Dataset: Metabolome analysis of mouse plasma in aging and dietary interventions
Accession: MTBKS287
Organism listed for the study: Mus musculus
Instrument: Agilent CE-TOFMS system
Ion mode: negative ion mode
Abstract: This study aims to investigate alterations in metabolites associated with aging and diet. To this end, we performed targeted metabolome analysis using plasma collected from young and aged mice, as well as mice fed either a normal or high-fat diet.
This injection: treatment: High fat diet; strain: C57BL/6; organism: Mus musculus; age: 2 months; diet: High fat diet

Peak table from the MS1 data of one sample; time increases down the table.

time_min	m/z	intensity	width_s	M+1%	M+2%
0.32	61.140	2.6e3	7	-	-
0.32	121.752	1.7e3	3	-	-
0.32	121.798	1.5e3	7	-	-
0.33	60.564	3.9e3	11	-	-
0.34	92.224	3.3e3	4	-	-
0.34	121.894	1.6e3	9	-	-
0.35	120.319	5.6e3	6	-	-
0.36	59.954	7.7e3	5	-	-
0.36	121.368	2.2e3	8	-	-
0.37	60.536	3.8e3	7	-	-
0.37	61.865	1.5e3	14	-	-
0.38	92.291	2.8e3	6	-	-
0.39	120.785	3.0e3	5	-	-
0.39	121.778	1.6e3	8	-	-
0.39	682.029	1.5e3	7	-	-
0.41	60.184	6.9e3	6	-	-
0.41	60.759	3.1e3	7	-	-
0.41	120.971	2.7e3	8	-	-
0.42	118.059	2.0e3	7	-	-
0.42	61.673	1.7e3	11	-	-
0.44	61.700	1.6e3	4	-	-
0.45	120.651	3.6e3	9	-	-
0.46	58.892	4.3e3	9	-	-
0.46	60.518	4.0e3	6	-	-
0.46	92.268	3.0e3	7	-	-
0.46	61.158	2.7e3	5	-	-
0.46	122.125	1.4e3	6	-	-
0.47	120.376	5.1e3	7	-	-
0.47	121.464	2.0e3	5	-	-
0.47	118.964	1.9e3	3	-	-
0.47	61.646	1.8e3	5	-	-
0.48	60.917	2.8e3	7	-	-
0.48	61.190	2.5e3	7	-	-
0.49	121.137	3.1e3	5	-	-
0.49	118.160	2.2e3	7	-	-
0.49	118.483	2.1e3	8	-	-
0.51	59.945	8.0e3	5	-	-
0.51	121.971	1.5e3	4	-	-
0.52	120.173	8.4e3	17	-	-
0.52	58.802	4.3e3	3	-	-
0.52	121.253	2.4e3	5	-	-
0.52	121.445	2.0e3	7	-	-
0.53	106.025	2.3e3	29	-	-
0.53	118.072	2.0e3	6	-	-
0.54	58.865	4.3e3	7	-	-
0.54	60.600	3.8e3	3	-	-
0.54	60.845	3.0e3	8	-	-
0.56	59.918	8.6e3	4	-	-
0.56	120.663	3.7e3	5	-	-
0.56	61.090	3.3e3	11	-	-
0.57	120.459	4.7e3	5	-	-
0.57	194.983	1.8e3	12	-	-
0.58	118.844	1.7e3	6	-	-
0.60	120.344	5.6e3	5	-	-
0.60	60.491	4.3e3	5	-	-
0.60	122.041	3.0e3	4	-	-
0.60	194.988	1.6e3	9	-	-
0.60	89.024	1.4e3	11	-	-
0.61	60.148	7.4e3	4	-	-
0.61	61.856	1.4e3	7	-	-
0.62	121.143	3.0e3	4	-	-
0.64	60.238	6.1e3	4	-	-
0.64	60.799	3.0e3	9	-	-
0.64	73.031	1.4e3	55	-	-
0.65	58.656	4.1e3	6	-	-
0.66	120.728	3.4e3	4	-	-
0.66	134.044	2.4e3	11	-	-
0.66	682.020	1.5e3	13	-	-
0.67	60.337	5.3e3	5	-	-
0.67	92.313	2.9e3	5	-	-
0.67	106.021	2.1e3	5	-	-
0.68	121.784	1.6e3	7	-	-
0.70	60.166	7.4e3	23	-	-
0.70	61.249	2.4e3	7	-	-
0.70	121.675	1.7e3	7	-	-
0.72	58.971	4.8e3	7	-	-
0.72	91.035	2.1e3	6	-	-
0.72	61.500	1.9e3	5	-	-
0.72	77.024	1.9e3	19	-	-
0.72	61.883	1.5e3	7	-	-
0.74	122.279	1.3e3	6	-	-
0.75	58.937	5.1e3	6	-	-
0.75	122.036	3.0e3	8	-	-
0.75	120.958	2.5e3	8	-	-
0.77	92.403	2.0e3	5	-	-
0.77	96.973	1.5e3	32	-	-
0.78	118.507	2.0e3	4	-	-
0.80	120.561	4.0e3	6	-	-
0.80	121.714	1.7e3	5	-	-
0.81	123.989	2.8e3	13	-	-
0.81	118.933	2.0e3	5	-	-
0.82	194.983	1.8e3	6	-	-
0.83	119.968	7.4e3	5	-	-
0.83	60.279	6.0e3	5	-	-
0.83	62.031	2.7e3	7	-	-
0.83	61.902	1.5e3	7	-	-
0.83	62.158	1.3e3	7	-	-
0.84	92.131	8.8e3	7	-	-
0.84	682.021	1.6e3	7	-	-
0.85	92.190	3.7e3	7	-	-
0.85	106.021	2.2e3	11	-	-
0.86	118.882	1.7e3	8	-	-
0.87	61.203	2.5e3	9	-	-
0.88	60.238	6.4e3	4	-	-
0.90	134.047	2.1e3	7	-	-
0.92	123.993	2.5e3	9	-	-
0.92	118.009	1.9e3	7	-	-
0.92	61.723	1.6e3	5	-	-
0.93	59.954	7.8e3	10	-	-
0.94	194.988	1.7e3	14	-	-
0.94	61.783	1.5e3	11	-	-
0.95	118.590	2.0e3	9	-	-
0.95	682.020	1.9e3	5	-	-
0.96	60.166	7.3e3	13	-	-
0.96	60.184	7.0e3	25	-	-
0.96	60.681	3.4e3	6	-	-
0.96	60.936	2.6e3	7	-	-
0.96	92.380	2.2e3	5	-	-
0.96	121.585	1.9e3	6	-	-
0.96	92.554	1.4e3	6	-	-
0.98	120.792	3.2e3	6	-	-
0.98	121.252	2.3e3	9	-	-
0.98	62.085	1.4e3	11	-	-
1.00	60.464	4.4e3	4	-	-
1.00	61.090	3.3e3	7	-	-
1.00	120.990	2.6e3	7	-	-
1.01	60.374	5.2e3	6	-	-
1.01	61.541	1.8e3	7	-	-
1.02	120.843	3.0e3	10	-	-
1.03	62.076	1.5e3	7	-	-
1.05	120.312	5.7e3	9	-	-
1.05	120.817	3.3e3	9	-	-
1.05	61.212	2.4e3	8	-	-
1.05	121.355	2.0e3	5	-	-
1.05	118.895	1.8e3	5	-	-
1.05	61.957	1.5e3	8	-	-
1.06	58.673	4.1e3	7	-	-
1.06	60.586	3.7e3	7	-	-
1.06	92.392	2.2e3	10	-	-
1.07	120.172	8.3e3	4	-	-
1.07	92.336	2.4e3	5	-	-
1.07	96.973	1.4e3	20	-	-
1.09	60.346	5.2e3	5	-	-
1.09	118.033	2.1e3	9	-	-
1.09	118.003	1.9e3	6	-	-
1.10	120.242	6.6e3	5	-	-
1.10	92.291	2.9e3	7	-	-
1.12	60.166	7.3e3	40	-	-
1.12	60.414	4.9e3	7	-	-
1.13	94.018	3.3e3	9	-	-
1.13	121.906	1.6e3	7	-	-
1.14	60.487	4.2e3	4	-	-
1.14	134.044	2.3e3	15	-	-
1.14	61.938	1.4e3	13	-	-
1.15	682.023	1.8e3	10	-	-
1.15	77.023	1.5e3	11	-	-
1.16	123.993	2.5e3	9	-	-
1.16	106.021	1.9e3	5	-	-
1.17	91.034	2.2e3	9	-	-
1.17	61.582	1.7e3	7	-	-
1.17	62.140	1.4e3	7	-	-
1.19	60.654	3.5e3	4	-	-
1.19	118.198	2.3e3	5	-	-
1.21	58.901	4.1e3	4	-	-
1.23	58.607	3.6e3	5	-	-
1.23	194.983	1.7e3	20	-	-
1.25	118.501	2.2e3	7	-	-
1.25	61.299	2.1e3	6	-	-
1.25	61.641	1.8e3	9	-	-
1.26	62.031	2.6e3	5	-	-
1.27	120.172	8.0e3	7	-	-
1.27	58.682	4.3e3	5	-	-
1.27	118.110	2.1e3	5	-	-
1.29	60.872	2.8e3	7	-	-
1.29	61.536	1.7e3	4	-	-
1.29	61.618	1.6e3	8	-	-
1.32	96.969	1.6e3	6	-	-
1.33	60.129	8.8e3	5	-	-
1.33	123.989	2.5e3	9	-	-
1.33	61.226	2.3e3	8	-	-
1.33	118.514	2.1e3	6	-	-
1.34	120.383	5.2e3	7	-	-
1.34	60.627	3.5e3	4	-	-
1.36	119.988	6.8e3	5	-	-
1.36	58.624	3.9e3	5	-	-
1.37	58.740	4.2e3	5	-	-
1.37	682.021	1.5e3	6	-	-
1.39	120.447	4.6e3	5	-	-
1.39	118.185	2.1e3	5	-	-
1.39	121.855	1.6e3	11	-	-
1.41	59.954	7.8e3	7	-	-
1.41	61.194	2.4e3	13	-	-
1.41	92.336	2.4e3	7	-	-
1.41	134.047	2.0e3	5	-	-
1.41	61.911	1.4e3	5	-	-
1.42	120.562	4.0e3	3	-	-
1.43	60.509	4.2e3	4	-	-
1.43	118.084	2.1e3	5	-	-
1.43	118.806	1.8e3	3	-	-
1.43	118.844	1.8e3	5	-	-
1.44	120.173	8.4e3	18	-	-
1.44	118.565	2.0e3	8	-	-
1.44	682.029	1.6e3	8	-	-
1.45	60.699	3.4e3	5	-	-
1.45	118.767	1.8e3	5	-	-
1.46	134.043	2.3e3	25	-	-
1.46	61.929	1.4e3	9	-	-
1.47	118.059	2.0e3	11	-	-
1.47	61.427	1.9e3	5	-	-
1.49	60.143	7.8e3	5	-	-
1.49	60.790	2.9e3	7	-	-
1.49	123.989	2.5e3	9	-	-
1.50	119.974	7.4e3	12	-	-
1.50	58.878	4.2e3	3	-	-
1.52	118.558	2.1e3	5	-	-
1.53	58.937	4.8e3	5	-	-
1.53	61.263	2.2e3	6	-	-
1.53	121.971	1.4e3	7	-	-
1.54	60.184	7.3e3	33	-	-
1.54	60.963	2.6e3	5	-	-
1.54	61.358	2.1e3	5	-	-
1.54	118.521	1.9e3	4	-	-
1.54	118.933	1.9e3	18	-	-
1.55	120.881	2.9e3	3	-	-
1.56	118.856	1.8e3	7	-	-
1.57	92.131	7.9e3	6	-	-
1.57	60.292	5.6e3	10	-	-
1.57	118.324	2.2e3	5	-	-
1.57	118.129	2.1e3	5	-	-
1.57	61.737	1.6e3	13	-	-
1.59	194.983	1.7e3	8	-	-
1.59	122.176	1.3e3	7	-	-
1.60	58.709	4.2e3	8	-	-
1.61	58.625	4.0e3	4	-	-
1.61	118.185	2.2e3	7	-	-
1.61	194.988	1.7e3	28	-	-
1.62	94.015	3.7e3	16	-	-
1.62	134.047	2.4e3	12	-	-
1.64	118.400	2.1e3	4	-	-
1.64	121.406	2.1e3	5	-	-
1.65	120.408	5.0e3	7	-	-
1.65	120.958	2.7e3	6	-	-
1.66	96.969	1.6e3	5	-	-
1.69	121.176	2.6e3	9	-	-
1.69	61.345	2.0e3	7	-	-
1.70	120.319	5.5e3	6	-	-
1.70	58.941	4.7e3	5	-	-
1.70	94.018	3.4e3	10	-	-
1.70	118.933	1.8e3	5	-	-
1.71	92.223	3.2e3	5	-	-
1.71	60.872	2.8e3	3	-	-
1.71	121.201	2.5e3	6	-	-
1.71	61.253	2.3e3	7	-	-
1.72	123.993	2.4e3	26	-	-
1.72	134.044	2.2e3	11	-	-
1.72	682.028	1.6e3	10	-	-
1.72	61.806	1.5e3	8	-	-
1.74	60.121	8.9e3	4	-	-
1.74	58.972	4.4e3	7	-	-
1.74	60.582	3.8e3	5	-	-
1.74	118.198	2.2e3	6	-	-
1.74	61.372	2.0e3	5	-	-
1.74	194.983	1.5e3	5	-	-
1.80	106.025	2.2e3	34	-	-
1.81	121.143	3.1e3	6	-	-
1.81	60.808	3.0e3	4	-	-
1.82	120.332	5.4e3	7	-	-
1.82	91.036	2.1e3	3	-	-
1.82	118.698	1.9e3	6	-	-
1.82	121.945	1.5e3	5	-	-
1.83	61.090	3.1e3	6	-	-
1.83	62.028	2.6e3	20	-	-
1.83	61.363	2.2e3	4	-	-
1.83	118.932	1.9e3	3	-	-
1.84	120.185	7.8e3	7	-	-
1.85	61.208	2.5e3	7	-	-
1.85	121.759	1.6e3	4	-	-
1.86	120.274	5.9e3	9	-	-
1.86	92.571	1.4e3	5	-	-
1.88	60.736	3.0e3	6	-	-
1.89	119.936	7.8e3	3	-	-
1.89	123.993	2.5e3	19	-	-
1.89	61.272	2.3e3	13	-	-
1.89	682.018	1.6e3	11	-	-
1.90	106.021	2.0e3	10	-	-
1.90	61.573	1.7e3	5	-	-
1.92	60.206	6.3e3	4	-	-
1.92	121.984	1.4e3	6	-	-
1.93	120.907	2.8e3	6	-	-
1.93	118.811	1.8e3	3	-	-
1.94	77.026	2.5e3	3	-	-
1.94	134.047	2.1e3	7	-	-
1.94	96.973	1.5e3	14	-	-
1.95	58.816	4.4e3	7	-	-
1.95	121.778	1.6e3	9	-	-
1.96	682.018	1.6e3	5	-	-
1.98	60.437	4.5e3	5	-	-
1.98	118.742	1.9e3	5	-	-
1.99	60.166	7.1e3	3	-	-
1.99	194.983	1.9e3	5	-	-
2.02	121.188	2.7e3	9	-	-
2.03	60.713	3.3e3	3	-	-
2.04	120.881	3.0e3	5	-	-
2.05	120.274	5.9e3	7	-	-
2.05	194.988	1.6e3	3	-	-
2.08	120.331	5.5e3	9	-	-
2.08	120.593	3.8e3	5	-	-
2.08	61.090	3.1e3	8	-	-
2.08	121.291	2.3e3	6	-	-
2.08	91.035	1.3e3	5	-	-
2.09	118.927	2.2e3	6	-	-
2.10	121.143	3.0e3	9	-	-
2.10	682.028	1.7e3	7	-	-
2.11	92.336	2.5e3	3	-	-
2.11	118.970	1.8e3	5	-	-
2.11	61.545	1.7e3	5	-	-
2.11	92.604	1.4e3	7	-	-
2.12	61.906	1.4e3	7	-	-
2.13	92.162	7.4e3	7	-	-
2.13	118.603	1.9e3	6	-	-
2.14	60.265	5.8e3	6	-	-
2.15	60.238	6.1e3	6	-	-
2.19	58.704	4.3e3	9	-	-
2.19	61.112	2.8e3	4	-	-
2.19	123.988	2.6e3	14	-	-
2.19	121.598	1.8e3	7	-	-
2.20	60.310	5.4e3	5	-	-
2.20	60.360	5.3e3	5	-	-
2.20	60.681	3.4e3	7	-	-
2.20	682.020	1.7e3	15	-	-
2.21	61.331	2.1e3	5	-	-
2.22	61.153	2.6e3	7	-	-
2.23	60.663	3.5e3	5	-	-
2.23	96.969	1.7e3	19	-	-
2.24	121.317	2.2e3	3	-	-
2.24	117.947	1.6e3	5	-	-
2.25	60.184	6.9e3	9	-	-
2.25	120.274	5.7e3	9	-	-
2.25	61.140	2.6e3	9	-	-
2.25	106.021	2.0e3	11	-	-
2.28	92.219	3.6e3	6	-	-
2.28	121.778	1.6e3	4	-	-
2.28	61.911	1.4e3	5	-	-
2.29	118.109	2.1e3	5	-	-
2.29	118.388	2.1e3	5	-	-
2.29	121.804	1.6e3	7	-	-
2.30	120.376	5.0e3	3	-	-
2.31	60.953	2.6e3	6	-	-
2.32	92.130	7.7e3	6	-	-
2.32	120.715	3.3e3	5	-	-
2.32	121.572	1.9e3	7	-	-
2.32	73.031	1.4e3	82	-	-
2.33	92.380	2.2e3	4	-	-
2.34	61.573	1.8e3	4	-	-
2.34	61.682	1.6e3	7	-	-
2.34	62.232	1.3e3	8	-	-
2.35	118.438	2.1e3	5	-	-
2.35	77.022	1.3e3	5	-	-
2.37	120.855	2.9e3	7	-	-
2.38	121.521	1.8e3	3	-	-
2.38	683.012	1.4e3	21	-	-
2.40	92.162	6.6e3	9	-	-
2.40	60.464	4.2e3	7	-	-
2.40	60.568	3.8e3	4	-	-
2.40	61.090	3.1e3	13	-	-
2.40	121.323	2.4e3	7	-	-
2.40	62.103	1.3e3	5	-	-
2.41	60.917	2.7e3	5	-	-
2.42	62.140	1.3e3	6	-	-
2.43	61.144	2.5e3	6	-	-
2.43	92.391	2.1e3	5	-	-
2.43	61.440	1.8e3	8	-	-
2.44	58.856	4.4e3	4	-	-
2.44	60.609	3.8e3	9	-	-
2.44	62.085	1.4e3	5	-	-
2.45	58.910	4.1e3	5	-	-
2.45	121.355	2.2e3	5	-	-
2.45	134.044	2.2e3	7	-	-
2.45	61.317	2.1e3	5	-	-
2.45	121.791	1.6e3	7	-	-
2.47	60.166	6.9e3	17	-	-
2.47	60.496	4.2e3	7	-	-
2.47	120.728	3.5e3	6	-	-
2.49	121.675	1.6e3	6	-	-
2.50	60.455	4.4e3	5	-	-
2.50	120.561	3.9e3	5	-	-
2.50	134.047	2.3e3	5	-	-
2.50	121.598	1.9e3	6	-	-
2.50	61.545	1.7e3	7	-	-
2.51	75.983	1.6e3	6	-	-
2.52	60.881	2.7e3	7	-	-
2.52	118.097	2.1e3	6	-	-
2.52	61.673	1.6e3	6	-	-
2.53	92.129	7.4e3	9	-	-
2.54	92.503	1.6e3	5	-	-
2.54	89.024	1.3e3	3	-	-
2.57	96.973	1.5e3	30	-	-
2.58	60.419	4.7e3	5	-	-
2.58	118.964	1.8e3	5	-	-
2.58	92.481	1.7e3	7	-	-
